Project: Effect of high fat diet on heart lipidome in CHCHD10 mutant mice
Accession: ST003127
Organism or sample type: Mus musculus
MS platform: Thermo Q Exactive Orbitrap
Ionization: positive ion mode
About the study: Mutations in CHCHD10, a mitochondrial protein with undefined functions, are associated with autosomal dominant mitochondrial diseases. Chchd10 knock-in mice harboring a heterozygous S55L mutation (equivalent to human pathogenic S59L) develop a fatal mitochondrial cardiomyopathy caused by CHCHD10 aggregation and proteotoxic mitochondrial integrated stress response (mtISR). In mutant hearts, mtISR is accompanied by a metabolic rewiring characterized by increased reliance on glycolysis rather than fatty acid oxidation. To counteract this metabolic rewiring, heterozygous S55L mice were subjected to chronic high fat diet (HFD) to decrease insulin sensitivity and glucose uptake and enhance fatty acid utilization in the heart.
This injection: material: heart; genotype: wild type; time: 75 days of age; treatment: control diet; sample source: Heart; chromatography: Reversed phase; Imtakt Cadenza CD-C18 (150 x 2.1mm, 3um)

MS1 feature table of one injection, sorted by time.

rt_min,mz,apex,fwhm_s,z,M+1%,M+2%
19.97,844.643,5.4e6,15,1,65,43
19.97,798.539,1.1e6,28,1,65,-
19.97,584.561,6.2e5,8,1,49,-
19.97,613.479,3.9e5,10,-,-,-
19.97,914.723,3.0e5,9,-,-,-
19.97,848.554,2.8e5,8,-,-,-
19.99,830.565,1.8e6,10,1,55,-
19.99,622.540,1.1e6,9,1,48,-
19.99,865.573,6.2e5,10,1,75,-
19.99,828.619,5.6e5,5,-,-,-
19.99,895.575,5.4e5,12,-,-,-
19.99,872.682,3.8e5,6,-,-,-
19.99,600.531,3.5e5,8,-,-,-
19.99,627.496,3.4e5,9,-,-,-
19.99,928.739,3.3e5,10,-,-,-
19.99,871.655,3.0e5,8,-,-,-
19.99,737.546,2.7e5,6,-,-,-
19.99,701.408,2.5e5,7,-,-,-
20.01,704.594,1.7e6,10,1,66,18
20.01,832.582,7.4e5,24,-,-,-
20.01,609.528,4.1e5,21,-,-,-
20.01,723.510,3.7e5,14,-,-,-
20.01,716.529,3.2e5,14,-,-,-
20.01,612.181,3.0e5,7,-,-,-
20.01,392.288,2.6e5,10,-,-,-
20.03,816.527,1.5e6,7,1,35,-
20.03,578.550,1.1e6,10,1,44,-
20.03,879.698,4.7e5,5,-,-,-
20.03,846.541,3.2e5,6,-,-,-
20.03,536.165,2.5e5,25,-,-,-
20.05,874.667,5.1e6,9,1,59,14
20.05,731.577,2.9e6,9,1,23,-
20.05,742.535,1.1e6,9,1,47,-
20.05,560.540,9.7e5,10,1,53,-
20.05,822.539,9.4e5,10,1,67,-
20.05,1155.801,8.8e5,9,1,64,35
20.05,637.556,6.3e5,8,1,26,-
20.05,768.625,4.5e5,10,1,78,-
20.05,685.435,3.6e5,18,-,-,-
20.05,832.522,3.4e5,13,-,-,-
20.05,764.520,2.8e5,14,-,-,-
20.05,1177.782,2.5e5,6,-,-,-
20.05,722.528,2.5e5,8,-,-,-
20.05,387.289,2.5e5,6,-,-,-
20.07,890.661,2.9e6,9,1,63,-
20.07,710.570,2.3e6,14,1,51,16
20.07,823.603,2.0e6,26,-,-,-
20.07,540.533,8.7e5,7,-,-,-
20.07,730.609,8.4e5,14,1,59,17
20.07,827.632,7.7e5,7,-,-,-
20.07,1025.735,3.1e5,6,-,-,-
20.07,856.675,2.7e5,8,-,-,-
20.09,793.612,2.9e6,12,1,65,-
20.09,750.560,1.6e6,45,-,-,-
20.09,830.653,1.2e6,28,-,-,-
20.09,833.606,6.2e5,20,-,-,-
20.09,670.561,5.8e5,18,1,52,-
20.09,715.527,5.4e5,15,-,-,-
20.09,869.676,4.0e5,6,-,-,-
20.09,758.630,3.4e5,11,-,-,-
20.09,717.590,3.3e5,9,-,-,-
20.09,631.565,3.3e5,12,-,-,-
20.09,579.533,3.3e5,7,-,-,-
20.09,806.508,3.0e5,13,-,-,-
20.11,1185.731,2.6e5,11,-,-,-
20.13,605.551,1.9e6,11,1,48,-
20.13,784.526,1.2e6,9,1,53,-
20.13,1134.788,5.1e5,9,1,48,-
20.13,834.538,4.1e5,11,-,-,-
20.13,655.565,3.5e5,8,-,-,-
20.13,847.686,2.5e5,7,1,54,-
20.15,824.651,5.8e6,11,1,55,11
20.15,818.564,2.7e6,11,1,41,-
20.15,791.539,7.0e5,27,-,-,-
20.15,932.702,6.0e5,7,1,46,-
20.15,954.684,4.7e5,9,1,72,-
20.15,1163.749,4.1e5,9,1,71,-
20.15,690.542,2.9e5,7,-,-,-
20.15,902.603,2.8e5,5,-,-,-
20.15,837.548,2.5e5,11,-,-,-
20.17,767.578,1.5e6,9,1,41,23
20.17,886.629,1.0e6,11,1,59,-
20.17,1156.765,4.7e5,7,-,-,-
20.17,904.742,2.8e5,6,-,-,-
20.17,860.684,2.6e5,8,-,-,-
20.19,853.678,1.6e6,8,1,64,-
20.19,337.273,1.1e6,18,1,24,-
20.19,708.506,1.0e6,21,-,-,-
20.19,716.558,7.2e5,11,1,39,-
20.19,848.614,4.5e5,27,1,57,-
20.19,424.414,3.1e5,8,-,-,-
20.19,491.429,2.9e5,22,-,-,-
20.19,648.555,2.8e5,8,-,-,-
20.19,551.551,2.8e5,5,-,-,-
20.19,526.431,2.5e5,12,-,-,-
20.21,818.640,2.7e6,11,1,59,-
20.21,563.464,2.4e6,9,1,38,-
20.21,783.632,2.0e6,8,1,46,-
20.21,872.717,1.8e6,11,1,56,-
20.21,878.661,9.2e5,20,1,57,-
20.21,1108.771,6.5e5,9,1,77,-
20.21,878.601,4.9e5,7,-,-,-
20.21,614.553,4.7e5,7,1,46,-
20.21,1180.775,4.2e5,21,1,62,-
20.21,870.630,3.7e5,7,-,-,-
20.23,655.469,2.2e6,8,1,47,15
20.23,799.603,1.3e6,11,-,-,-
20.23,579.438,7.3e5,9,1,42,-
20.23,827.660,5.4e5,11,-,-,-
20.23,600.506,5.4e5,22,-,-,-
20.23,888.643,5.1e5,16,1,64,-
20.23,1130.751,4.8e5,7,1,65,-
20.23,685.263,3.4e5,6,-,-,-
20.23,909.590,3.2e5,6,-,-,-
20.23,892.602,2.8e5,6,1,42,-
20.23,666.463,2.6e5,25,-,-,-
20.25,681.484,4.8e6,12,1,43,12
20.25,805.676,4.7e6,11,1,50,-
20.25,794.642,4.2e6,12,-,-,-
20.25,558.509,2.0e6,9,1,47,-
20.25,617.514,1.8e6,11,1,51,13
20.25,523.471,1.4e6,11,1,35,-
20.25,361.273,5.6e5,9,-,-,-
20.25,835.665,3.5e5,12,-,-,-
20.25,702.603,3.4e5,6,-,-,-
20.25,722.544,3.0e5,5,-,-,-
20.27,643.529,4.6e6,11,1,38,10
20.27,813.682,4.3e6,12,1,48,13
20.27,756.631,2.7e6,11,1,43,18
20.27,700.563,1.6e6,11,1,46,15
20.27,823.640,1.2e6,11,-,-,-
20.27,285.242,1.0e6,11,1,21,19
20.27,567.497,6.3e5,12,-,-,-
20.27,738.623,6.2e5,8,1,38,-
20.29,605.454,2.2e6,11,1,43,-
20.29,696.574,3.6e5,6,-,-,-
20.31,1189.764,5.7e6,21,1,69,28
20.31,371.315,5.0e6,542,-,-,-
20.31,549.487,4.9e6,11,1,40,6
20.31,1171.753,1.8e6,9,1,69,29
20.31,852.586,1.5e6,7,1,41,23
20.31,825.686,1.3e6,9,1,61,-
20.31,391.284,1.1e6,235,-,-,-
20.31,625.519,8.3e5,11,1,53,-
20.31,807.686,6.2e5,12,-,-,-
20.31,1006.812,5.8e5,11,1,58,-
20.31,880.611,5.2e5,9,-,-,-
20.31,757.592,3.3e5,12,-,-,-
20.31,576.571,2.4e5,9,-,-,-
20.33,691.526,5.1e6,18,1,50,13
20.33,669.544,2.0e6,12,1,46,-
20.33,707.500,1.8e6,18,-,-,-
20.33,736.587,1.7e6,12,1,51,-
20.33,697.364,1.7e6,8,1,28,-
20.33,922.289,6.8e5,9,1,91,80
20.33,870.620,5.7e5,11,1,49,-
20.33,568.501,2.9e5,8,-,-,-
20.33,1121.998,2.8e5,13,-,-,-
20.33,722.593,2.5e5,7,-,-,-
20.35,311.257,3.1e6,11,1,20,-
20.35,387.289,5.4e5,9,-,-,-
20.35,748.527,4.6e5,23,-,-,-
20.35,709.508,4.4e5,5,-,-,-
20.35,661.951,3.6e5,7,-,-,-
20.35,818.599,2.7e5,9,-,-,-
20.36,751.563,8.4e5,46,-,-,-
20.36,741.543,4.0e5,13,-,-,-
20.36,651.534,3.2e5,18,-,-,-
20.38,828.647,5.7e6,29,1,57,-
20.38,850.667,3.7e6,13,1,53,-
20.38,916.678,2.7e6,11,1,74,26
20.38,798.636,1.7e6,13,-,-,-
20.38,372.318,1.1e6,194,-,-,-
20.38,876.683,1.1e6,9,1,63,-
20.38,854.660,8.0e5,16,1,81,-
20.38,627.533,5.1e5,13,-,-,-
20.38,905.708,3.7e5,8,1,71,-
20.38,563.551,3.7e5,16,-,-,-
20.38,664.572,3.3e5,9,-,-,-
20.38,882.620,2.6e5,12,-,-,-
20.40,842.543,1.5e6,8,1,47,18
20.40,742.574,8.3e5,9,1,55,-
20.42,821.649,4.9e6,11,1,52,14
20.42,770.603,1.7e6,9,1,42,-
20.42,818.542,5.0e5,8,-,-,-
20.42,570.527,3.2e5,9,-,-,-
20.44,802.572,5.8e6,12,1,52,-
20.44,848.553,1.5e6,12,1,54,-
20.44,852.676,4.5e5,14,-,-,-
20.44,846.634,3.6e5,6,-,-,-
20.44,858.594,2.9e5,8,-,-,-
20.46,672.555,6.4e5,7,1,44,-
20.46,733.516,3.2e5,6,-,-,-
20.46,912.644,3.1e5,8,-,-,-
20.48,890.662,3.7e6,9,1,58,-
20.48,604.506,1.9e6,8,1,37,-
20.48,667.670,1.1e6,9,1,47,-
20.48,610.583,9.4e5,9,1,32,-
20.48,652.586,8.2e5,11,1,41,-
20.48,611.585,3.9e5,9,-,-,-
20.48,698.569,3.7e5,7,-,-,-
20.48,888.644,3.0e5,8,-,-,-
20.48,1132.095,2.6e5,6,-,-,-
20.50,1181.038,3.4e6,7,1,90,35
20.50,1154.075,1.3e6,7,1,84,36
20.50,530.529,6.4e5,9,-,-,-
20.50,624.603,6.1e5,8,-,-,-
20.50,738.581,2.8e5,22,-,-,-
20.52,593.513,2.9e6,11,1,44,8
20.52,653.654,1.0e6,9,1,45,-
20.52,700.473,5.7e5,11,1,41,-
20.52,684.578,3.9e5,14,1,56,-
20.54,822.599,5.2e6,8,1,50,-
20.54,551.550,1.6e6,8,1,37,-
20.54,844.581,1.2e6,6,1,38,18
20.54,709.497,7.5e5,9,1,36,-
20.54,263.236,5.7e5,9,-,-,-
20.54,652.669,4.5e5,9,-,-,-
20.54,551.631,3.8e5,19,-,-,-
20.54,737.058,3.1e5,19,-,-,-
20.54,639.638,2.7e5,8,-,-,-
20.54,752.636,2.5e5,14,-,-,-
20.56,664.588,4.0e6,9,1,54,13
20.56,678.602,2.1e6,8,1,36,-
20.56,726.489,1.1e6,8,1,45,-
20.56,972.734,6.2e5,7,-,-,-
20.56,692.617,4.6e5,11,-,-,-
20.56,994.714,4.2e5,8,1,67,-
20.56,695.560,3.9e5,15,-,-,-
20.56,706.633,2.9e5,6,-,-,-
20.56,663.948,2.9e5,14,-,-,-
20.56,670.559,2.8e5,7,-,-,-
20.58,826.664,2.1e6,13,1,52,-
20.58,618.581,9.3e5,11,1,61,-
20.58,792.589,7.8e5,8,1,24,-
20.58,808.657,7.6e5,21,-,-,-
20.58,600.570,6.9e5,11,-,-,-
20.58,962.785,5.9e5,9,1,78,-
20.58,598.576,3.6e5,9,1,57,-
20.58,850.567,3.6e5,13,-,-,-
20.58,674.571,2.5e5,11,-,-,-
20.60,712.586,3.5e6,18,1,51,30
20.60,717.542,1.2e6,16,1,60,42
20.60,740.590,7.0e5,11,1,52,-
20.60,1180.090,6.8e5,8,1,87,47
20.60,556.545,5.7e5,8,-,-,-
20.60,733.515,3.6e5,7,-,-,-
20.60,720.648,3.0e5,9,-,-,-
20.62,744.625,3.1e6,13,1,49,15
20.62,798.600,2.5e6,9,-,-,-
20.62,636.599,1.5e6,12,1,45,-
20.62,693.685,1.2e6,9,1,50,-
20.62,829.589,1.2e6,14,-,-,-
20.62,679.670,1.2e6,7,1,52,-
20.62,650.618,6.0e5,8,-,-,-
20.62,553.389,4.0e5,19,-,-,-
20.62,973.737,3.9e5,8,-,-,-
20.64,665.511,3.8e6,8,1,48,-
20.64,624.235,3.7e6,9,1,56,37
20.64,630.521,2.1e6,9,1,49,23
20.64,536.165,5.4e5,11,-,-,-
20.66,691.526,5.3e6,8,1,42,13
20.66,946.717,2.2e6,9,1,62,17
20.66,707.501,2.2e6,9,1,42,-
20.66,968.699,1.6e6,7,1,67,24
20.66,726.540,1.1e6,8,1,37,-
20.66,923.607,7.5e5,8,1,54,-
20.66,682.488,6.5e5,9,-,-,-
20.66,1184.125,4.1e5,5,-,-,-
20.66,906.617,3.8e5,5,-,-,-
20.66,809.615,3.4e5,9,-,-,-
20.68,802.572,4.9e6,11,1,47,-
20.68,669.544,7.5e5,8,1,53,-
20.68,828.688,7.0e5,15,-,-,-
20.68,878.660,3.4e5,5,-,-,-
20.68,644.595,3.2e5,12,1,41,-
20.68,880.615,2.6e5,7,-,-,-
20.70,704.558,5.6e6,9,1,43,-
20.70,807.607,5.2e6,16,-,-,-
20.70,800.650,4.1e6,9,1,62,-
20.70,892.677,3.2e6,12,1,68,23
20.70,854.603,2.0e6,12,1,56,17
20.70,920.641,1.3e6,8,1,52,-
20.70,776.593,8.3e5,9,1,53,-
20.70,897.635,3.9e5,5,-,-,-
20.70,715.674,3.5e5,9,-,-,-
20.70,763.638,3.4e5,5,-,-,-
20.70,971.754,3.1e5,6,-,-,-
20.70,769.590,2.7e5,9,-,-,-
20.72,746.604,1.5e6,10,1,52,-
20.72,836.167,6.7e5,5,-,-,-
20.72,903.653,6.6e5,12,1,68,-
20.72,1022.749,5.9e5,5,1,51,-
20.72,874.698,5.9e5,7,1,65,-
20.72,818.546,4.1e5,7,-,-,-
20.72,832.657,2.8e5,16,-,-,-
20.74,876.682,8.2e5,12,1,47,-
20.74,912.603,2.9e5,6,-,-,-
20.76,866.661,4.7e6,10,1,67,-
20.76,775.668,2.2e6,10,1,46,-
20.76,872.635,9.7e5,12,1,55,42
20.76,823.160,7.2e5,15,-,-,-
20.76,829.694,5.0e5,14,-,-,-
20.78,819.693,2.5e6,9,1,39,-
20.78,752.594,5.8e5,12,-,-,-
20.78,363.289,4.1e5,9,-,-,-
20.79,385.273,1.7e6,9,1,35,-
20.79,770.641,1.1e6,22,1,66,-
20.79,802.676,7.8e5,10,-,-,-
20.79,647.501,4.5e5,5,-,-,-
20.81,604.577,5.3e6,9,-,-,-
20.81,588.557,3.6e6,8,1,34,-
20.81,642.545,2.4e6,9,1,39,-
20.81,645.543,1.7e6,12,1,59,-
20.81,839.696,1.6e6,9,1,53,-
20.81,877.638,1.3e6,14,-,-,-
20.81,1198.087,1.2e6,10,1,43,-
20.81,345.326,1.0e6,7,-,-,-
20.81,648.554,7.0e5,6,-,-,-
20.81,633.616,5.6e5,14,-,-,-
20.81,807.641,5.1e5,11,-,-,-
20.81,665.580,2.6e5,13,-,-,-
20.83,552.607,5.4e6,10,1,41,8
20.83,569.539,1.7e6,9,-,-,-
20.83,706.570,8.7e5,17,1,56,-
20.83,806.641,5.4e5,14,2,69,-
20.83,769.657,5.2e5,8,-,-,-
20.83,886.586,5.2e5,14,-,-,-
20.83,820.149,4.7e5,10,-,-,-
20.83,599.544,4.3e5,9,-,-,-
20.85,868.677,4.9e6,13,1,56,21
20.85,846.620,2.5e6,13,1,65,48
20.85,609.533,1.2e6,13,-,-,-
20.85,815.636,1.1e6,9,-,-,-
20.85,668.561,5.6e5,12,-,-,-
20.85,587.550,3.5e5,5,-,-,-
20.85,625.518,2.6e5,14,-,-,-
20.87,810.150,1.5e6,13,-,-,-
20.87,598.541,5.2e5,11,-,-,-
20.87,845.719,4.1e5,13,-,-,-
20.87,823.659,4.0e5,5,-,-,-
20.87,647.630,3.6e5,12,-,-,-
20.87,869.610,3.6e5,13,-,-,-
20.87,634.619,3.2e5,9,-,-,-
20.87,687.201,3.1e5,25,-,-,-
20.89,732.588,3.1e6,13,1,56,17
20.89,732.625,1.7e6,21,1,45,-
20.89,878.638,7.2e5,12,-,-,-
20.89,735.573,4.3e5,11,-,-,-
20.89,871.618,3.8e5,15,-,-,-
20.89,818.605,3.6e5,7,-,-,-
20.89,887.589,3.6e5,7,-,-,-
20.89,625.506,3.4e5,9,-,-,-
20.89,1121.995,2.9e5,31,-,-,-
20.89,750.623,2.8e5,20,-,-,-
20.91,996.734,6.5e5,14,1,70,-
20.91,784.615,6.3e5,11,-,-,-
20.93,778.572,2.9e6,11,1,51,-
20.93,894.627,1.9e6,12,1,51,39
20.93,624.555,1.3e6,19,1,50,-
20.93,762.637,1.1e6,9,1,57,-
20.93,832.583,4.4e5,19,-,-,-
20.93,603.495,3.6e5,8,-,-,-
20.93,536.165,3.4e5,21,-,-,-
20.93,910.599,2.9e5,5,-,-,-
20.95,568.566,7.7e5,8,1,44,-
20.95,868.607,5.7e5,16,-,-,-
20.95,997.307,4.0e5,8,1,81,62
20.95,800.553,3.7e5,12,-,-,-
20.95,566.550,3.6e5,8,-,-,-
20.95,903.653,3.0e5,4,-,-,-
20.95,738.625,2.9e5,8,-,-,-
20.95,584.523,2.4e5,9,-,-,-
20.97,615.495,1.2e6,22,1,41,-
20.97,920.641,5.6e5,11,1,61,-
20.97,904.680,5.0e5,7,1,70,-
20.97,996.310,3.6e5,7,-,-,-
20.97,820.679,3.0e5,8,-,-,-
20.97,603.532,2.8e5,9,-,-,-
20.99,712.586,5.3e6,8,1,55,-
20.99,717.542,2.6e6,8,1,54,-
20.99,1191.778,8.6e5,30,1,65,-
20.99,733.517,8.1e5,9,1,62,22
20.99,832.620,6.4e5,11,1,52,-
20.99,631.469,4.0e5,20,1,41,-
21.01,707.500,4.5e6,9,1,50,-
21.01,644.561,1.7e6,15,1,32,-
21.01,649.516,1.5e6,11,1,52,-
21.01,669.544,1.4e6,9,1,45,-
21.03,627.536,2.5e6,8,1,44,11
21.03,800.616,1.9e6,12,1,50,-
21.03,341.305,1.4e6,9,1,28,-
21.03,850.631,9.7e5,11,-,-,-
21.03,902.699,7.8e5,8,1,49,-
21.03,670.576,4.9e5,11,-,-,-
21.03,665.489,3.4e5,14,1,50,-
21.03,681.686,2.6e5,5,-,-,-
21.03,793.613,2.4e5,6,-,-,-
21.05,580.566,6.1e6,8,1,44,9
21.05,564.644,3.0e6,9,1,40,13
